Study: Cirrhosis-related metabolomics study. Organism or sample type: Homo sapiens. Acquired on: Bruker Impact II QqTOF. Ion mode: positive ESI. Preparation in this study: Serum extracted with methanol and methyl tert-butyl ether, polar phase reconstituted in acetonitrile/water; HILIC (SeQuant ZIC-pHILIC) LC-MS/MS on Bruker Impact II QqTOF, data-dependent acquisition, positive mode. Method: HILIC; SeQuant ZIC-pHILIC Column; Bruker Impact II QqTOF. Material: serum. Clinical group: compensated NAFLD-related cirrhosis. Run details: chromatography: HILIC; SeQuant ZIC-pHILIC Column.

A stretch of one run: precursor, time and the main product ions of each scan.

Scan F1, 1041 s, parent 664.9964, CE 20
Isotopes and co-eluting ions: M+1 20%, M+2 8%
104.9918 -> I=7
186.9943 -> I=12
254.9819 -> I=22
268.9978 -> I=100
270.0015 -> I=5
336.9856 -> I=5
351.0016 -> I=12
418.9893 -> I=24
433.0059 -> I=35
434.0097 -> I=4
500.9934 -> I=53
501.9943 -> I=9
515.0089 -> I=49
516.0142 -> I=7
582.9993 -> I=9
597.0091 -> I=4
664.9952 -> I=17

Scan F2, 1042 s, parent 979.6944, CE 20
268.9984 -> I=54
433.0050 -> I=53
515.0098 -> I=100
597.0193 -> I=25
679.0137 -> I=37
761.0158 -> I=30
843.0176 -> I=31

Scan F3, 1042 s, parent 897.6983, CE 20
268.9972 -> I=63
350.9993 -> I=22
433.0050 -> I=72
515.0082 -> I=100
597.0131 -> I=44
679.0102 -> I=45
761.0236 -> I=21
843.0213 -> I=26

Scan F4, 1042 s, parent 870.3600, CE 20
268.9984 -> I=64
433.0040 -> I=100
500.9949 -> I=36
515.0103 -> I=96
516.0145 -> I=16
597.0146 -> I=47
679.0112 -> I=30
761.0173 -> I=20
843.0156 -> I=30

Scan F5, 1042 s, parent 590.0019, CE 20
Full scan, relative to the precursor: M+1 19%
104.9925 -> I=25
172.9781 -> I=3
186.9940 -> I=28
254.9821 -> I=19
268.9984 -> I=100
270.0016 -> I=8
351.0008 -> I=14
418.9893 -> I=13
433.0056 -> I=40
434.0104 -> I=5
500.9924 -> I=19
501.9989 -> I=4
515.0103 -> I=28
516.0103 -> I=4
582.9976 -> I=5

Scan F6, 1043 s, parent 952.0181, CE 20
268.9988 -> I=44
433.0050 -> I=49
515.0082 -> I=100
516.0082 -> I=17
597.0134 -> I=36
679.0068 -> I=37
761.0242 -> I=26
843.0190 -> I=22

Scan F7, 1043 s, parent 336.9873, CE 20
90.9768 -> I=17
104.9926 -> I=100
172.9786 -> I=11
186.9943 -> I=33
254.9830 -> I=15
268.9978 -> I=10

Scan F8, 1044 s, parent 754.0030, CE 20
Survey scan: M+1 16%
104.9925 -> I=8
186.9940 -> I=13
254.9829 -> I=9
268.9977 -> I=87
270.0002 -> I=6
351.0012 -> I=13
418.9880 -> I=18
433.0053 -> I=78
434.0088 -> I=9
500.9911 -> I=32
515.0079 -> I=100
516.0145 -> I=16
517.0150 -> I=4
582.9951 -> I=11
597.0099 -> I=24
664.9997 -> I=9
679.0154 -> I=19
747.0046 -> I=6

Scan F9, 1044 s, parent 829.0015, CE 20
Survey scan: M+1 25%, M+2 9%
186.9932 -> I=7
254.9832 -> I=7
268.9975 -> I=42
351.0022 -> I=12
418.9906 -> I=23
433.0057 -> I=77
434.0077 -> I=7
500.9926 -> I=62
501.9934 -> I=8
515.0075 -> I=100
516.0140 -> I=13
582.9922 -> I=18
597.0108 -> I=16
664.9969 -> I=35
679.0109 -> I=23
747.0035 -> I=16
761.0162 -> I=7
829.0046 -> I=65

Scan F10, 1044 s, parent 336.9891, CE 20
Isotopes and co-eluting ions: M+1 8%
90.9766 -> I=14
104.9925 -> I=100
172.9786 -> I=12
186.9940 -> I=37
254.9822 -> I=18
268.9977 -> I=13

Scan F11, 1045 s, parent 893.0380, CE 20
268.9980 -> I=60
433.0054 -> I=66
515.0082 -> I=100
597.0146 -> I=28
679.0148 -> I=34
761.0204 -> I=19
843.0195 -> I=23

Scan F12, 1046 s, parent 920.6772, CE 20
268.9980 -> I=19
351.0024 -> I=6
433.0041 -> I=49
434.0073 -> I=4
500.9922 -> I=5
515.0074 -> I=100
516.0131 -> I=10
597.0104 -> I=45
598.0179 -> I=6
665.0007 -> I=4
679.0139 -> I=34
680.0169 -> I=5
761.0168 -> I=29
762.0212 -> I=5
829.0035 -> I=5
843.0214 -> I=24
844.0203 -> I=6
911.0085 -> I=3

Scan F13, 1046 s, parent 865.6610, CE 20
268.9988 -> I=52
433.0054 -> I=78
500.9931 -> I=22
515.0082 -> I=100
516.0120 -> I=16
582.9926 -> I=11
597.0108 -> I=38
664.9957 -> I=14
679.0161 -> I=27
761.0170 -> I=17
843.0258 -> I=16

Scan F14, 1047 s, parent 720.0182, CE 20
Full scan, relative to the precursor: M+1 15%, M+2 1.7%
104.9923 -> I=9
186.9943 -> I=17
268.9980 -> I=100
270.0012 -> I=6
351.0014 -> I=17
433.0050 -> I=85
434.0103 -> I=12
515.0086 -> I=96
516.0111 -> I=12
517.0137 -> I=5
597.0103 -> I=26
598.0170 -> I=5
679.0176 -> I=17
680.0173 -> I=4

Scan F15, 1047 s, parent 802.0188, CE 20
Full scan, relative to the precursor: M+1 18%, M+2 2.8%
186.9943 -> I=7
268.9978 -> I=53
351.0019 -> I=11
433.0059 -> I=75
434.0093 -> I=8
515.0081 -> I=100
516.0121 -> I=15
517.0118 -> I=4
597.0121 -> I=36
598.0130 -> I=6
679.0140 -> I=23
680.0161 -> I=6
761.0168 -> I=20
762.0240 -> I=4

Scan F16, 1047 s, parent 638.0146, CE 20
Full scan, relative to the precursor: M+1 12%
104.9925 -> I=16
186.9942 -> I=28
268.9982 -> I=100
270.0020 -> I=8
351.0020 -> I=12
433.0050 -> I=60
434.0077 -> I=6
515.0088 -> I=50
516.0107 -> I=8
597.0118 -> I=17
598.0139 -> I=3

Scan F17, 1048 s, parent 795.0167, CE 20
186.9930 -> I=10
254.9828 -> I=8
268.9979 -> I=75
270.0015 -> I=8
351.0031 -> I=16
418.9908 -> I=20
433.0039 -> I=92
434.0076 -> I=9
500.9933 -> I=28
515.0083 -> I=100
516.0087 -> I=13
582.9919 -> I=13
597.0093 -> I=41
665.0013 -> I=15
679.0164 -> I=23
747.0002 -> I=10
761.0177 -> I=13

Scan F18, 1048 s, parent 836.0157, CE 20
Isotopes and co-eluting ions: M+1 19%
104.9933 -> I=6
186.9950 -> I=11
268.9974 -> I=53
270.0029 -> I=5
351.0045 -> I=10
418.9905 -> I=11
433.0056 -> I=65
434.0070 -> I=7
500.9935 -> I=24
515.0085 -> I=100
516.0119 -> I=14
517.0107 -> I=5
582.9989 -> I=10
597.0101 -> I=29
598.0225 -> I=5
664.9951 -> I=16
679.0162 -> I=28
680.0150 -> I=8
747.0067 -> I=14
761.0190 -> I=14
829.0066 -> I=11

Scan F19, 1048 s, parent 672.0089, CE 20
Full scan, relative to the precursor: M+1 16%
104.9924 -> I=12
186.9939 -> I=23
254.9832 -> I=10
268.9973 -> I=100
270.0011 -> I=6
351.0034 -> I=15
418.9895 -> I=15
433.0045 -> I=54
434.0064 -> I=6
500.9941 -> I=22
515.0078 -> I=52
516.0105 -> I=9
582.9990 -> I=6
597.0110 -> I=10
665.0013 -> I=8

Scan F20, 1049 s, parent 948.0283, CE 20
268.9977 -> I=54
433.0050 -> I=59
500.9944 -> I=14
515.0096 -> I=100
516.0146 -> I=17
597.0093 -> I=45
679.0137 -> I=42
761.0171 -> I=22
843.0142 -> I=30
911.0069 -> I=13

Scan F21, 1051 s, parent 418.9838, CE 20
90.9767 -> I=7
104.9927 -> I=100
172.9792 -> I=10
186.9944 -> I=53
187.9987 -> I=3
254.9825 -> I=30
268.9987 -> I=44

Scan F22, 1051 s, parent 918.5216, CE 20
186.9951 -> I=6
268.9980 -> I=43
351.0030 -> I=9
418.9900 -> I=9
433.0053 -> I=57
434.0081 -> I=10
500.9952 -> I=19
515.0089 -> I=100
516.0135 -> I=14
582.9952 -> I=8
597.0115 -> I=40
598.0129 -> I=7
665.0012 -> I=9
679.0150 -> I=31
680.0146 -> I=8
746.9995 -> I=9
761.0200 -> I=20
829.0021 -> I=14
843.0240 -> I=22
911.0101 -> I=9

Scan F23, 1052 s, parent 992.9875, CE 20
268.9994 -> I=24
433.0052 -> I=41
500.9920 -> I=34
515.0107 -> I=100
582.9995 -> I=21
597.0132 -> I=34
664.9958 -> I=55
679.0130 -> I=42
747.0048 -> I=21
761.0186 -> I=24
829.0121 -> I=46
843.0173 -> I=23

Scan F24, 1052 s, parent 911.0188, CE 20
268.9977 -> I=33
418.9887 -> I=23
433.0050 -> I=67
500.9933 -> I=59
515.0074 -> I=100
516.0164 -> I=17
582.9972 -> I=42
597.0106 -> I=44
665.0037 -> I=28
679.0124 -> I=29
747.0070 -> I=32
761.0195 -> I=20
828.9968 -> I=18
911.0102 -> I=57

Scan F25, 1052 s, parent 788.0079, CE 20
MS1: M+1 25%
104.9926 -> I=11
186.9949 -> I=15
268.9978 -> I=100
351.0000 -> I=12
433.0063 -> I=75
500.9913 -> I=12
515.0095 -> I=89
516.0075 -> I=15
597.0106 -> I=30
679.0179 -> I=31
761.0151 -> I=12

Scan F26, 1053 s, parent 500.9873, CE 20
90.9764 -> I=3
104.9927 -> I=59
172.9784 -> I=12
186.9946 -> I=70
187.9978 -> I=3
254.9822 -> I=40
268.9985 -> I=100
270.0046 -> I=5
336.9849 -> I=6
351.0009 -> I=10
418.9902 -> I=33
433.0054 -> I=18
500.9915 -> I=4

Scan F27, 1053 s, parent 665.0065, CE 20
104.9930 -> I=6
186.9938 -> I=15
254.9817 -> I=20
268.9981 -> I=100
270.0009 -> I=7
336.9847 -> I=7
351.0029 -> I=16
418.9910 -> I=26
433.0056 -> I=41
434.0104 -> I=6
500.9923 -> I=58
501.9978 -> I=9
515.0093 -> I=46
516.0152 -> I=5
582.9960 -> I=11
597.0147 -> I=4
664.9983 -> I=21

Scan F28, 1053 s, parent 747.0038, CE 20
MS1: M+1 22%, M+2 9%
104.9926 -> I=5
186.9944 -> I=11
254.9819 -> I=20
268.9974 -> I=100
270.0008 -> I=7
351.0024 -> I=21
418.9898 -> I=39
419.9934 -> I=6
433.0047 -> I=83
434.0091 -> I=10
500.9913 -> I=38
501.9951 -> I=8
515.0092 -> I=49
516.0093 -> I=11
582.9964 -> I=44
583.9981 -> I=9
597.0109 -> I=25
598.0140 -> I=6
664.9957 -> I=19
666.0024 -> I=5
679.0178 -> I=7
747.0010 -> I=30

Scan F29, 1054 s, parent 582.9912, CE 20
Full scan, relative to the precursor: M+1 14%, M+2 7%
104.9926 -> I=21
172.9783 -> I=4
186.9941 -> I=39
254.9827 -> I=32
268.9978 -> I=100
270.0014 -> I=6
351.0030 -> I=5
418.9893 -> I=32
419.9946 -> I=4
433.0061 -> I=33
434.0105 -> I=3
500.9934 -> I=29
501.9979 -> I=3
515.0087 -> I=12
516.0153 -> I=3
582.9977 -> I=4

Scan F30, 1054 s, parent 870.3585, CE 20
186.9942 -> I=12
268.9978 -> I=55
351.0022 -> I=13
433.0068 -> I=56
500.9922 -> I=18
515.0081 -> I=100
516.0091 -> I=18
597.0104 -> I=35
598.0140 -> I=10
679.0135 -> I=32
761.0103 -> I=22
843.0180 -> I=27

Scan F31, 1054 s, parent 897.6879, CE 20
268.9976 -> I=74
433.0055 -> I=79
515.0076 -> I=100
597.0080 -> I=50
679.0145 -> I=46
761.0178 -> I=24
843.0186 -> I=31

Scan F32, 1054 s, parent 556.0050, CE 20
104.9925 -> I=35
186.9944 -> I=46
268.9981 -> I=100
270.0015 -> I=7
351.0023 -> I=8
433.0055 -> I=40
434.0115 -> I=4
515.0077 -> I=32
516.0116 -> I=4

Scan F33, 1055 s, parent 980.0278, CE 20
268.9973 -> I=41
433.0066 -> I=50
515.0087 -> I=100
597.0156 -> I=27
679.0123 -> I=39
761.0121 -> I=21
843.0165 -> I=25
925.0280 -> I=15

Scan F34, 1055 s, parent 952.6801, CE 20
268.9984 -> I=34
351.0030 -> I=14
433.0033 -> I=70
515.0090 -> I=100
516.0127 -> I=14
597.0085 -> I=33
664.9984 -> I=14
679.0127 -> I=42
761.0193 -> I=21
843.0199 -> I=28
925.0189 -> I=17

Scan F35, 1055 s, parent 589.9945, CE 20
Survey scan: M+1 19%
104.9922 -> I=24
186.9945 -> I=35
254.9814 -> I=14
268.9981 -> I=100
270.0011 -> I=9
351.0009 -> I=10
418.9901 -> I=11
433.0052 -> I=39
434.0082 -> I=5
500.9930 -> I=19
515.0082 -> I=34
516.0118 -> I=4
582.9956 -> I=5

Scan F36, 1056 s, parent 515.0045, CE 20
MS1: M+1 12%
104.9924 -> I=39
186.9942 -> I=68
268.9982 -> I=100
270.0018 -> I=6
351.0016 -> I=9
433.0050 -> I=25
515.0084 -> I=8

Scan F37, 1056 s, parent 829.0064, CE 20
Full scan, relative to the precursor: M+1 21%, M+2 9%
254.9845 -> I=11
268.9975 -> I=44
351.0034 -> I=25
418.9898 -> I=33
433.0052 -> I=65
434.0085 -> I=11
500.9937 -> I=67
501.9959 -> I=7
515.0095 -> I=100
516.0121 -> I=13
582.9980 -> I=21
597.0087 -> I=12
664.9999 -> I=44
679.0189 -> I=15
746.9985 -> I=10
829.0089 -> I=46

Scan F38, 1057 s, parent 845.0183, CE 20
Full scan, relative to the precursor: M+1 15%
268.9980 -> I=26
351.0017 -> I=10
433.0055 -> I=58
434.0101 -> I=6
515.0087 -> I=100
516.0103 -> I=13
517.0120 -> I=4
597.0106 -> I=24
679.0142 -> I=40
680.0157 -> I=7
761.0158 -> I=11
843.0203 -> I=40

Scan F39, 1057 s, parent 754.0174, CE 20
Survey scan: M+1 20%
104.9922 -> I=7
186.9938 -> I=16
254.9826 -> I=11
268.9979 -> I=99
270.0003 -> I=7
336.9848 -> I=4
351.0023 -> I=19
418.9907 -> I=17
433.0044 -> I=83
434.0073 -> I=9
500.9919 -> I=38
501.9989 -> I=5
515.0078 -> I=100
516.0108 -> I=16
517.0206 -> I=5
582.9961 -> I=10
597.0111 -> I=25
598.0142 -> I=4
664.9970 -> I=11
679.0176 -> I=17
680.0172 -> I=5
747.0030 -> I=8

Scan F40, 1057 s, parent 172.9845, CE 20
70.0660 -> I=30
90.9766 -> I=81
104.9927 -> I=100
